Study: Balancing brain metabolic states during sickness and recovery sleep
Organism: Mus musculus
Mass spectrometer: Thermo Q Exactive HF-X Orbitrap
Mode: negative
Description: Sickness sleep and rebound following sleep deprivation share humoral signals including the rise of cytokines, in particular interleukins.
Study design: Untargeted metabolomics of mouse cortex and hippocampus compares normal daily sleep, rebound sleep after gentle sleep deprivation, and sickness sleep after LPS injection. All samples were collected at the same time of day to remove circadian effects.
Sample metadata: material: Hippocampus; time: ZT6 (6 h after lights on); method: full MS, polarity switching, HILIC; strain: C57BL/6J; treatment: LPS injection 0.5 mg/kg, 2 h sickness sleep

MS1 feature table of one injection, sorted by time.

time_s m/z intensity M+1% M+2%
62 85.0294 8.5e5 - -
65 135.9449 7.7e5 - -
67 255.2329 3.0e6 - -
67 96.9695 1.7e6 - -
67 112.0515 9.2e5 - -
69 91.0300 3.4e5 - -
71 93.0344 3.7e6 - -
73 101.0606 4.4e6 - -
73 89.0243 1.5e6 - -
73 865.5032 7.0e5 58 -
74 421.2264 1.8e6 25 -
74 307.1947 6.9e5 23 -
74 351.2208 4.8e5 - -
74 325.1757 3.5e5 - -
74 465.3040 3.5e5 - -
75 442.9931 2.7e6 10 -
75 473.2822 2.4e6 28 6
75 353.2153 1.4e6 19 -
75 412.9826 8.4e5 - -
75 353.2001 7.2e5 - -
75 337.2053 6.2e5 - -
75 321.2102 5.9e5 - -
75 381.2314 4.5e5 - -
75 84.8009 3.9e5 - -
75 393.7686 3.7e5 - -
75 362.2369 3.0e5 - -
76 534.9842 4.4e6 16 -
76 87.0450 4.1e6 - -
76 333.2562 3.4e6 17 -
76 506.9891 3.0e6 13 -
76 513.2748 3.0e6 25 -
76 885.5508 2.0e6 51 13
76 309.1742 1.5e6 - -
76 279.1633 1.2e6 - -
76 788.5457 1.1e6 38 -
76 323.1684 9.8e5 21 -
76 183.0103 8.0e5 - -
76 77.7930 7.7e5 - -
76 81.2969 7.6e5 - -
76 77.7937 6.8e5 - -
